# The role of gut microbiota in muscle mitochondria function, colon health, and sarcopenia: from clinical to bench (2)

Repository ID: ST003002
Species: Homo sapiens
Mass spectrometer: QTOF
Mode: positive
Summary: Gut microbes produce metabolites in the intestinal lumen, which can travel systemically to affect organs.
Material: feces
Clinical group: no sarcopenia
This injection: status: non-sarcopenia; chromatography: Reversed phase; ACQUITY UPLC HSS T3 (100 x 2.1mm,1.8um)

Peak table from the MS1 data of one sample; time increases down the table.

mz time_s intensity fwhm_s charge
237.073 181 8.4e2 3 -
197.081 181 5.5e2 4 -
115.076 181 4.9e2 2 -
94.041 181 3.1e2 9 -
165.131 181 2.7e2 4 -
281.148 181 5.4e2 10 -
69.516 181 3.2e2 4 -
229.074 182 8.2e2 4 -
107.049 182 4.1e2 25 -
264.071 182 5.9e2 2 -
113.986 182 5.6e2 3 -
191.107 182 4.3e2 17 -
239.128 182 3.7e2 3 -
305.046 182 3.4e2 2 -
207.079 183 7.0e2 3 -
283.065 183 4.7e2 2 -
278.175 183 3.3e2 6 -
336.178 183 6.8e2 8 -
407.188 183 4.6e2 2 -
181.086 184 3.7e2 21 -
322.175 184 3.2e2 3 -
404.192 184 7.4e2 4 -
194.153 184 4.5e2 4 -
307.165 184 4.3e2 6 -
155.070 185 2.8e2 5 -
168.033 185 6.3e2 2 -
187.028 185 5.5e2 2 -
201.992 185 4.9e2 2 -
209.009 185 4.5e2 2 -
275.139 185 4.1e2 3 -
284.996 185 4.0e2 2 -
272.049 186 3.8e2 2 -
113.964 186 3.4e2 6 -
199.095 186 2.8e2 3 -
169.122 187 4.9e2 22 -
239.128 187 4.4e2 11 -
239.089 187 2.8e2 2 -
311.146 187 4.0e2 18 -
273.123 187 3.3e2 2 -
307.115 187 3.2e2 10 -
135.080 187 2.6e2 7 -
219.113 188 7.2e2 3 -
387.155 188 7.3e2 3 -
160.076 188 4.8e2 2 -
307.166 189 3.7e2 3 -
313.157 189 4.0e2 2 -
85.065 189 3.7e2 11 -
295.155 190 3.8e2 8 -
309.131 190 4.2e2 19 -
266.175 191 4.6e2 2 -
309.181 191 6.9e2 4 -
342.169 191 5.8e2 4 -
249.111 191 4.4e2 20 -
137.097 191 3.7e2 15 -
418.170 191 3.6e2 2 -
354.171 192 5.7e2 3 -
289.939 192 3.1e2 3 -
259.938 192 2.5e2 4 -
215.126 193 7.8e2 11 -
253.143 193 5.1e2 22 -
262.982 193 4.3e2 22 -
107.086 193 3.8e2 9 -
314.195 193 3.4e2 2 -
77.039 193 2.8e2 4 -
340.259 194 5.5e2 7 -
149.096 194 4.0e2 13 -
446.259 194 3.5e2 2 -
327.140 194 3.1e2 4 -
135.080 194 2.9e2 5 -
415.253 194 7.2e2 2 -
211.133 194 6.4e2 23 -
283.113 194 5.0e2 5 -
241.144 194 3.4e2 4 -
313.160 194 3.2e2 3 -
125.096 194 3.2e2 4 -
105.070 194 3.0e2 2 -
241.104 194 2.9e2 3 -
179.108 194 2.8e2 4 -
223.094 195 7.2e2 23 -
269.137 195 7.1e2 14 -
81.070 195 6.9e2 40 -
113.060 195 6.7e2 28 -
93.070 195 4.4e2 41 -
345.238 195 3.1e2 2 -
193.123 195 2.5e2 3 -
257.138 195 7.2e2 2 -
137.060 195 3.9e2 6 -
251.126 196 6.7e2 13 -
109.065 196 6.0e2 48 -
283.153 196 3.9e2 2 -
338.967 196 3.1e2 21 -
281.136 196 3.5e2 5 -
273.136 198 3.9e2 2 -
107.967 199 4.1e2 50 -
191.023 200 3.2e2 24 -
521.255 200 6.5e2 2 -
516.300 200 5.5e2 3 -
210.111 202 5.3e2 3 -
138.092 202 5.2e2 2 -
206.081 202 4.7e2 2 -
156.102 202 8.9e2 3 -
497.235 203 6.9e2 2 -
136.923 203 3.7e2 4 -
94.041 204 2.9e2 2 -
317.174 205 5.5e2 2 -
115.076 205 4.3e2 2 -
523.230 205 3.6e2 2 -
467.263 205 3.2e2 2 -
213.043 206 3.5e2 2 -
211.095 207 2.7e2 4 -
254.136 207 7.5e2 2 -
165.091 207 7.3e2 29 -
184.097 207 5.5e2 5 -
565.281 208 8.2e2 3 -
269.137 208 5.6e2 17 -
97.065 208 3.8e2 4 -
243.121 208 3.3e2 5 -
585.114 208 4.5e2 2 -
98.962 208 4.5e2 4 -
111.044 208 3.4e2 6 -
94.041 208 2.4e2 3 -
317.174 209 7.1e2 2 -
523.229 209 4.8e2 2 -
231.112 209 4.6e2 3 -
93.070 209 3.7e2 2 -
283.152 210 4.7e2 49 -
541.261 211 5.6e2 2 -
170.117 211 5.4e2 2 -
106.505 211 4.2e2 3 -
191.022 211 2.6e2 2 -
320.183 212 7.7e2 3 -
262.180 212 7.4e2 3 -
121.101 212 6.4e2 3 -
191.106 212 5.2e2 6 -
210.112 212 5.1e2 2 -
239.089 212 4.6e2 4 -
236.030 212 3.6e2 2 -
128.050 212 7.2e2 2 -
285.131 212 3.1e2 8 -
255.121 213 3.8e2 4 -
345.142 213 5.4e2 2 -
253.146 214 7.7e2 5 -
151.075 214 3.6e2 41 -
418.171 214 3.6e2 3 -
169.122 214 3.8e2 26 -
211.095 214 3.2e2 6 -
139.075 214 2.9e2 7 -
141.091 215 4.2e2 45 -
169.085 215 2.9e2 5 -
283.116 215 6.4e2 16 -
305.149 215 6.2e2 3 -
109.101 215 4.4e2 2 -
282.206 215 3.7e2 4 -
131.930 215 2.8e2 4 -
207.100 216 7.7e2 37 -
213.112 216 2.9e2 6 -
279.120 216 8.4e2 32 -
99.044 216 8.4e2 46 -
109.065 216 6.0e2 41 -
295.151 216 3.4e2 5 -
71.049 216 3.0e2 6 -
453.343 217 6.7e2 3 -
215.128 217 2.6e2 6 -
95.049 217 6.5e2 45 -
191.022 217 3.1e2 4 -
111.044 218 4.2e2 21 -
130.159 218 3.3e2 9 -
111.081 218 2.3e2 5 -
262.981 218 4.3e2 28 -
274.163 218 3.4e2 10 -
87.044 219 7.5e2 35 -
125.096 219 6.5e2 6 -
107.967 219 3.5e2 30 -
136.922 219 2.5e2 2 -
241.105 219 7.7e2 13 -
347.157 219 6.1e2 2 -
325.174 219 5.9e2 5 -
209.080 219 3.0e2 2 -
77.039 220 2.7e2 8 -
139.075 220 2.5e2 7 -
121.102 220 2.5e2 3 -
345.142 220 7.7e2 3 -
210.112 220 6.2e2 3 -
164.070 220 5.4e2 3 -
182.082 220 5.2e2 4 -
298.200 220 3.9e2 2 -
320.184 220 3.3e2 2 -
107.049 220 2.7e2 3 -
332.189 221 7.9e2 6 -
354.170 221 7.8e2 6 -
110.097 221 4.6e2 4 -
165.130 221 2.5e2 4 -
314.177 221 2.4e2 3 -
450.154 221 3.8e2 3 -
133.102 221 3.3e2 4 -
193.122 222 6.8e2 4 -
179.107 222 6.0e2 44 -
250.180 222 4.0e2 2 -
97.065 222 3.5e2 16 -
253.105 222 5.3e2 15 -
